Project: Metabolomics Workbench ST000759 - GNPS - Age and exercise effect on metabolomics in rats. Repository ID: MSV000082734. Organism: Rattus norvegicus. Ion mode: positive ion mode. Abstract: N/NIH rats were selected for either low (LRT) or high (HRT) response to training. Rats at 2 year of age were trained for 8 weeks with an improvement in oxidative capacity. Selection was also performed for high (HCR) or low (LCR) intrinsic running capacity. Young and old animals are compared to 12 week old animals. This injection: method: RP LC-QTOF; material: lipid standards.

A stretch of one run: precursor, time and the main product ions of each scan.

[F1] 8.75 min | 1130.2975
• 266.9994 → 1,
• 281.0511 → 3,
• 297.0809 → 1,
• 341.0180 → 3,
• 355.0694 → 11,
• 371.1002 → 15,
• 415.0377 → 1,
• 429.0876 → 7,
• 445.1183 → 11,
• 503.1061 → 2,
• 519.1366 → 2,
• 1130.2919 → 100

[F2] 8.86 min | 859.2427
• 59.0660 → 5,
• 734.9915 → 14,
• 737.4291 → 10,
• 738.4360 → 6,
• 743.4819 → 24,
• 754.9907 → 19,
• 763.5136 → 29,
• 776.5105 → 10,
• 799.0527 → 15,
• 799.1907 → 44,
• 799.4517 → 15,
• 823.3869 → 25,
• 829.3837 → 20,
• 859.2416 → 100

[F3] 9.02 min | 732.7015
• 88.1139 → 17,
• 89.0594 → 2,
• 120.9953 → 2,
• 133.0863 → 5,
• 177.1174 → 2,
• 193.0162 → 4,
• 211.0306 → 1,
• 373.2780 → 1,
• 463.3117 → 1,
• 547.3291 → 8,
• 647.5630 → 2,
• 715.5254 → 3,
• 715.5895 → 14,
• 732.6948 → 100

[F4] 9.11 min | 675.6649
• 360.3519 → 21,
• 640.6270 → 100,
• 675.6633 → 13

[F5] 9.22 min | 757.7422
• 83.0871 → 2,
• 100.1134 → 30,
• 337.2406 → 5,
• 338.2446 → 4,
• 697.5874 → 13,
• 757.7420 → 100

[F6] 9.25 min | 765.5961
• 580.5350 → 10,
• 680.6180 → 100,
• 703.5981 → 4,
• 765.5933 → 84

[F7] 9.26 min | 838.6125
• 419.2479 → 12,
• 680.6195 → 3,
• 761.5045 → 15,
• 773.5414 → 13,
• 778.5820 → 100,
• 791.5474 → 9,
• 838.6149 → 74

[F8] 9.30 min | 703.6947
• 59.0624 → 36,
• 184.0732 → 84,
• 313.2223 → 27,
• 313.2380 → 41,
• 343.2585 → 100,
• 497.3917 → 52,
• 551.5009 → 54,
• 668.4803 → 100,
• 680.6561 → 60,
• 685.6603 → 40

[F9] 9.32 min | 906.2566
• 147.0655 → 1,
• 207.0314 → 2,
• 221.0840 → 6,
• 266.9986 → 2,
• 281.0510 → 8,
• 295.1026 → 2,
• 341.0177 → 10,
• 355.0695 → 22,
• 400.9823 → 2,
• 415.0362 → 2,
• 429.0880 → 30,
• 503.1061 → 3,
• 889.2277 → 3,
• 906.2549 → 100

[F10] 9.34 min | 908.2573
• 221.0841 → 4,
• 281.0509 → 4,
• 283.0483 → 2,
• 341.0172 → 5,
• 342.0185 → 2,
• 343.0155 → 3,
• 355.0700 → 10,
• 356.0704 → 5,
• 357.0680 → 6,
• 429.0881 → 12,
• 430.0894 → 8,
• 431.0868 → 11,
• 891.2259 → 3,
• 908.2541 → 100

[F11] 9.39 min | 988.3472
• 100.1132 → 10,
• 683.2776 → 1,
• 743.4594 → 1,
• 821.4811 → 2,
• 893.5008 → 2,
• 893.5486 → 1,
• 903.6433 → 1,
• 903.6561 → 1,
• 907.5042 → 2,
• 907.5289 → 6,
• 923.5465 → 2,
• 937.5457 → 1,
• 953.6008 → 6,
• 988.3395 → 100

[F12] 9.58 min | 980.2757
• 147.0654 → 1,
• 207.0318 → 1,
• 221.0841 → 4,
• 281.0508 → 8,
• 295.1031 → 1,
• 341.0163 → 5,
• 355.0699 → 8,
• 369.1217 → 1,
• 415.0360 → 2,
• 429.0882 → 12,
• 503.1062 → 11,
• 963.2474 → 2,
• 963.7226 → 1,
• 980.2746 → 100

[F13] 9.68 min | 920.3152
• 147.0657 → 1,
• 207.0326 → 4,
• 221.0847 → 13,
• 281.0502 → 4,
• 295.1024 → 11,
• 355.0678 → 2,
• 369.1223 → 13,
• 443.1414 → 2,
• 517.1415 → 1,
• 591.1796 → 1,
• 860.5699 → 1,
• 860.6201 → 2,
• 903.2781 → 2,
• 920.3077 → 100

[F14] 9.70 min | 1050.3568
• 88.1138 → 18,
• 281.0526 → 1,
• 429.0696 → 1,
• 451.2122 → 1,
• 937.5757 → 3,
• 946.5331 → 1,
• 965.7993 → 1,
• 985.4833 → 3,
• 987.4117 → 1,
• 990.3309 → 1,
• 997.6230 → 2,
• 1015.6719 → 1,
• 1033.5829 → 1,
• 1050.3521 → 100

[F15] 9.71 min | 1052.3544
• 88.1142 → 14,
• 89.1116 → 1,
• 183.0911 → 1,
• 939.5527 → 2,
• 992.2763 → 1,
• 992.5497 → 5,
• 992.6098 → 1,
• 994.6007 → 3,
• 1016.4074 → 2,
• 1022.1910 → 1,
• 1034.1683 → 2,
• 1052.3546 → 100

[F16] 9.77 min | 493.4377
• 102.1289 → 100,
• 103.1321 → 28,
• 476.2998 → 4

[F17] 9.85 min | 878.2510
• 207.0310 → 5,
• 221.0828 → 4,
• 223.0638 → 8,
• 266.9982 → 11,
• 281.0513 → 27,
• 297.0826 → 12,
• 341.0173 → 24,
• 355.0698 → 69,
• 371.1007 → 57,
• 429.0899 → 33,
• 445.1208 → 30,
• 503.1064 → 8,
• 519.1386 → 5,
• 878.2506 → 100

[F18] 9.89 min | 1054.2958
• 207.0322 → 2,
• 221.0843 → 6,
• 266.9986 → 1,
• 281.0510 → 11,
• 295.1030 → 3,
• 341.0176 → 5,
• 355.0692 → 21,
• 369.1214 → 2,
• 415.0358 → 3,
• 429.0878 → 14,
• 503.1061 → 12,
• 577.1246 → 4,
• 1037.2662 → 5,
• 1054.2896 → 100

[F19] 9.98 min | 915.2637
• 207.0327 → 3,
• 221.0845 → 3,
• 223.0632 → 7,
• 266.9989 → 9,
• 281.0511 → 21,
• 297.0828 → 7,
• 341.0174 → 21,
• 355.0699 → 59,
• 371.1009 → 54,
• 429.0880 → 27,
• 445.1197 → 27,
• 503.1067 → 8,
• 519.1377 → 4,
• 915.2617 → 100

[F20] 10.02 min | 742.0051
• 576.8449 → 1,
• 577.8502 → 26,
• 659.9282 → 12,
• 742.0051 → 100

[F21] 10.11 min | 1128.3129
• 207.0320 → 2,
• 221.0841 → 6,
• 281.0509 → 7,
• 295.1028 → 3,
• 341.0175 → 4,
• 355.0693 → 16,
• 369.1213 → 2,
• 415.0359 → 2,
• 429.0877 → 18,
• 503.1062 → 7,
• 577.1248 → 2,
• 651.1420 → 1,
• 1111.2849 → 6,
• 1128.3083 → 100

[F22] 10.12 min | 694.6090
• 579.5327 → 100,
• 677.5845 → 3,
• 694.6093 → 12

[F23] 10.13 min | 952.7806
• 281.0510 → 20,
• 341.0158 → 13,
• 355.0682 → 74,
• 356.0713 → 17,
• 371.1006 → 58,
• 429.0859 → 38,
• 430.0889 → 13,
• 445.1230 → 20,
• 593.2682 → 15,
• 621.2949 → 36,
• 845.5428 → 100,
• 875.5881 → 28,
• 905.6423 → 25,
• 935.6960 → 33

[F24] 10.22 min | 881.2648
• 576.8029 → 15,
• 577.8104 → 15,
• 578.8149 → 12,
• 579.8207 → 10,
• 580.8250 → 7,
• 581.8326 → 2,
• 608.8596 → 8,
• 609.8638 → 9,
• 610.8735 → 5,
• 611.8796 → 6,
• 612.8851 → 3,
• 613.8813 → 1,
• 821.5583 → 1,
• 881.2640 → 100

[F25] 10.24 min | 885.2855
• 413.2649 → 1,
• 579.8273 → 4,
• 580.8271 → 33,
• 581.8299 → 23,
• 582.8474 → 2,
• 611.8891 → 3,
• 612.8820 → 20,
• 613.8889 → 10,
• 614.8879 → 1,
• 808.4249 → 2,
• 822.4020 → 1,
• 825.4582 → 2,
• 885.2862 → 100

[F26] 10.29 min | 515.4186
• 88.1128 → 15,
• 89.0082 → 3,
• 89.1156 → 3,
• 102.1297 → 9,
• 115.0202 → 2,
• 115.0268 → 2,
• 143.0172 → 18,
• 329.2162 → 21,
• 413.2662 → 2,
• 414.2665 → 9,
• 437.1955 → 3,
• 437.2152 → 8,
• 455.2297 → 15,
• 515.4143 → 100

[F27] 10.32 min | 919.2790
• 612.8823 → 4,
• 613.8896 → 57,
• 614.8934 → 100,
• 615.8980 → 5

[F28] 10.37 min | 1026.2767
• 267.0024 → 2,
• 281.0493 → 7,
• 341.0161 → 5,
• 355.0678 → 19,
• 371.1002 → 18,
• 429.0888 → 13,
• 445.1198 → 12,
• 920.2955 → 15,
• 923.2935 → 3,
• 924.3110 → 9,
• 925.3105 → 40,
• 941.2593 → 4,
• 941.3005 → 8,
• 1026.2843 → 100

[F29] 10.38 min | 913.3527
• 607.8527 → 7,
• 608.8587 → 87,
• 609.8658 → 100,
• 610.8713 → 80,
• 611.8785 → 54,
• 612.8847 → 35,
• 613.8894 → 15

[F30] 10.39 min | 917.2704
• 611.8788 → 22,
• 612.8831 → 100,
• 613.8899 → 76,
• 614.8951 → 14
